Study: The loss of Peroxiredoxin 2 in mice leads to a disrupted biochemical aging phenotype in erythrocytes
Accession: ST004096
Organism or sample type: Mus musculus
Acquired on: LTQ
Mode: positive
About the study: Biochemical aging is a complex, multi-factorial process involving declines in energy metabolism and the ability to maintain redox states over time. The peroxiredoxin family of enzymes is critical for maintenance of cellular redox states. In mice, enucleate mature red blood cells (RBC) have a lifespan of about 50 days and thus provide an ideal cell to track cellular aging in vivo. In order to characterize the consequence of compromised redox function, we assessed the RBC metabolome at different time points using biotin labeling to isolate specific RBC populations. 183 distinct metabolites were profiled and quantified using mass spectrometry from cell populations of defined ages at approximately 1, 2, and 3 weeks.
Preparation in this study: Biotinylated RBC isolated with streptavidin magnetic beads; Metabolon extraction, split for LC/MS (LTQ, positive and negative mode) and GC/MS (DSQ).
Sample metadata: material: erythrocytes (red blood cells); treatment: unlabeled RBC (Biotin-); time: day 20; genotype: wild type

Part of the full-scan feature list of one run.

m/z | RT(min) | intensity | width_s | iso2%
810.6 | 5.86 | 2.8e5 | 4 | -
812.4 | 5.86 | 1.0e5 | 4 | -
394.5 | 5.86 | 1.0e5 | 5 | -
454.0 | 5.86 | 8.0e4 | 5 | -
830.4 | 5.86 | 3.8e5 | 2 | -
809.5 | 5.86 | 3.0e5 | 3 | -
780.5 | 5.87 | 4.2e5 | 2 | -
808.5 | 5.87 | 3.4e5 | 3 | -
181.0 | 5.87 | 9.3e4 | 12 | -
498.2 | 5.89 | 1.8e5 | 3 | 6
391.0 | 5.90 | 2.1e6 | 2 | 5
797.5 | 5.90 | 1.2e6 | 2 | -
766.3 | 5.90 | 7.0e5 | 5 | 15
449.9 | 5.90 | 3.7e5 | 2 | 4
802.9 | 5.90 | 2.9e5 | 2 | 11
798.8 | 5.90 | 2.6e5 | 3 | -
407.8 | 5.90 | 2.2e5 | 3 | -
413.3 | 5.90 | 2.2e5 | 2 | -
796.5 | 5.90 | 1.5e5 | 2 | -
406.9 | 5.90 | 1.4e5 | 1 | -
795.8 | 5.90 | 1.1e5 | 2 | -
387.9 | 5.92 | 9.0e4 | 2 | -
758.5 | 5.94 | 1.9e6 | 6 | 13
384.3 | 5.97 | 7.2e4 | 3 | -
338.4 | 5.98 | 8.2e4 | 2 | -
454.0 | 5.99 | 8.5e5 | 5 | -
426.1 | 5.99 | 1.2e5 | 12 | -
701.5 | 5.99 | 9.2e4 | 4 | -
803.5 | 5.99 | 3.3e6 | 3 | -
417.4 | 5.99 | 8.7e5 | 4 | -
716.4 | 5.99 | 1.4e5 | 2 | -
395.1 | 6.00 | 3.0e7 | 3 | 4
411.7 | 6.00 | 4.2e6 | 3 | -
807.8 | 6.00 | 2.8e6 | 3 | -
810.2 | 6.00 | 2.2e6 | 3 | -
409.6 | 6.00 | 6.4e5 | 3 | -
787.5 | 6.00 | 4.6e5 | 3 | 14
408.4 | 6.00 | 2.7e5 | 2 | -
748.3 | 6.00 | 2.5e5 | 3 | 19
825.7 | 6.00 | 1.7e5 | 4 | -
705.5 | 6.00 | 7.0e4 | 4 | -
811.0 | 6.01 | 1.2e7 | 3 | 25
409.1 | 6.01 | 4.3e5 | 4 | -
453.3 | 6.01 | 2.5e5 | 5 | -
801.7 | 6.01 | 2.1e5 | 5 | -
817.6 | 6.01 | 8.6e4 | 3 | -
818.7 | 6.01 | 7.8e4 | 2 | -
410.6 | 6.02 | 1.5e6 | 3 | -
784.5 | 6.02 | 8.3e5 | 3 | -
786.5 | 6.02 | 5.5e5 | 3 | -
802.5 | 6.02 | 4.3e5 | 3 | -
826.6 | 6.02 | 3.2e5 | 4 | -
792.4 | 6.02 | 2.3e5 | 3 | 18
800.6 | 6.02 | 1.2e5 | 6 | -
495.7 | 6.02 | 7.6e4 | 4 | -
834.2 | 6.02 | 6.9e4 | 3 | -
742.3 | 6.02 | 3.2e5 | 5 | -
418.4 | 6.02 | 3.1e5 | 4 | -
799.5 | 6.02 | 1.5e5 | 3 | -
720.5 | 6.02 | 1.2e5 | 5 | -
416.5 | 6.02 | 7.9e4 | 3 | -
411.1 | 6.04 | 1.9e6 | 2 | -
512.2 | 6.04 | 1.0e5 | 2 | 11
359.3 | 6.04 | 1.7e5 | 16 | -
835.5 | 6.04 | 8.3e4 | 9 | 23
161.0 | 6.06 | 1.1e5 | 9 | -
828.7 | 6.06 | 8.1e4 | 7 | -
394.5 | 6.07 | 3.4e5 | 4 | -
818.7 | 6.09 | 7.9e4 | 3 | -
354.2 | 6.10 | 9.1e5 | 16 | -
409.1 | 6.10 | 7.4e5 | 2 | -
102.2 | 6.10 | 2.7e5 | 23 | -
819.6 | 6.10 | 1.6e5 | 2 | -
204.1 | 6.10 | 9.6e4 | 13 | -
431.4 | 6.11 | 7.9e4 | 3 | -
820.9 | 6.11 | 7.3e4 | 2 | -
408.5 | 6.11 | 9.2e4 | 4 | -
307.0 | 6.11 | 7.4e4 | 15 | -
206.7 | 6.12 | 1.8e5 | 12 | -
391.1 | 6.12 | 2.1e5 | 15 | 19
204.7 | 6.13 | 2.9e5 | 14 | -
174.3 | 6.13 | 1.1e5 | 3 | -
206.0 | 6.13 | 9.6e4 | 14 | -
328.8 | 6.13 | 8.3e4 | 5 | -
172.9 | 6.14 | 6.1e5 | 14 | -
177.0 | 6.14 | 2.3e5 | 13 | -
176.1 | 6.14 | 9.3e4 | 13 | -
526.2 | 6.14 | 8.0e4 | 3 | -
788.3 | 6.15 | 1.6e5 | 3 | 21
435.0 | 6.15 | 7.7e4 | 6 | -
174.9 | 6.15 | 3.6e5 | 13 | -
484.1 | 6.15 | 2.2e5 | 3 | -
806.5 | 6.15 | 1.3e5 | 10 | -
483.9 | 6.16 | 1.6e5 | 2 | -
167.0 | 6.16 | 1.3e5 | 31 | -
330.8 | 6.16 | 8.6e4 | 4 | -
148.9 | 6.17 | 4.7e5 | 9 | -
208.0 | 6.17 | 9.0e4 | 9 | -
200.9 | 6.17 | 1.3e5 | 18 | -
302.6 | 6.17 | 9.4e4 | 8 | -
807.4 | 6.17 | 7.3e4 | 8 | -
180.8 | 6.18 | 9.1e5 | 9 | -
784.4 | 6.19 | 3.7e5 | 4 | 19
194.8 | 6.19 | 2.3e5 | 10 | -
407.5 | 6.19 | 8.0e4 | 9 | -
724.3 | 6.21 | 1.3e5 | 5 | -
434.5 | 6.21 | 1.1e5 | 4 | -
401.4 | 6.21 | 8.9e4 | 7 | -
830.6 | 6.21 | 1.0e5 | 12 | -
338.3 | 6.21 | 8.2e4 | 4 | 26
666.2 | 6.21 | 7.4e4 | 2 | 18
832.9 | 6.22 | 7.5e4 | 2 | -
828.5 | 6.23 | 7.8e4 | 8 | -
423.1 | 6.23 | 3.8e5 | 4 | -
422.3 | 6.23 | 1.2e5 | 3 | -
805.6 | 6.23 | 8.7e4 | 3 | -
857.4 | 6.24 | 1.4e5 | 3 | -
852.0 | 6.24 | 7.7e4 | 4 | -
435.5 | 6.25 | 5.5e5 | 2 | -
441.3 | 6.25 | 1.1e5 | 4 | -
857.9 | 6.25 | 8.1e4 | 4 | -
433.4 | 6.25 | 7.5e4 | 7 | -
419.0 | 6.25 | 2.1e6 | 4 | 6
853.6 | 6.25 | 4.5e5 | 3 | 21
829.9 | 6.25 | 3.6e5 | 2 | -
852.4 | 6.25 | 3.2e5 | 3 | -
858.9 | 6.25 | 1.1e5 | 4 | 25
155.1 | 6.25 | 7.9e4 | 10 | -
853.2 | 6.26 | 6.2e5 | 3 | -
180.2 | 6.26 | 2.3e5 | 13 | -
764.3 | 6.26 | 1.5e5 | 3 | -
186.9 | 6.26 | 9.8e4 | 11 | -
208.7 | 6.27 | 1.6e5 | 14 | -
164.9 | 6.28 | 4.0e5 | 5 | -
101.2 | 6.28 | 1.1e5 | 16 | -
196.9 | 6.29 | 1.9e5 | 17 | -
198.8 | 6.29 | 3.1e5 | 18 | -
394.4 | 6.29 | 1.4e5 | 5 | -
203.1 | 6.31 | 7.8e4 | 12 | -
246.1 | 6.31 | 1.4e5 | 3 | -
229.1 | 6.32 | 8.4e4 | 4 | -
336.8 | 6.33 | 1.2e5 | 6 | -
172.1 | 6.33 | 7.5e4 | 6 | -
198.0 | 6.34 | 1.5e5 | 15 | -
324.3 | 6.38 | 2.1e5 | 13 | -
147.1 | 6.38 | 6.9e4 | 31 | -
185.1 | 6.39 | 7.1e4 | 23 | -
195.8 | 6.41 | 8.0e5 | 16 | -
164.0 | 6.41 | 1.7e5 | 20 | -
193.9 | 6.41 | 8.5e4 | 16 | -
151.1 | 6.45 | 2.2e5 | 20 | -
135.1 | 6.45 | 1.6e5 | 14 | -
182.1 | 6.45 | 1.2e5 | 25 | -
169.1 | 6.45 | 1.1e5 | 33 | -
152.1 | 6.45 | 9.3e4 | 22 | -
150.2 | 6.45 | 9.2e4 | 17 | -
168.1 | 6.47 | 8.3e4 | 27 | -
209.8 | 6.54 | 8.6e4 | 28 | -
123.1 | 6.70 | 9.3e4 | 7 | -
148.1 | 6.76 | 9.7e4 | 3 | -
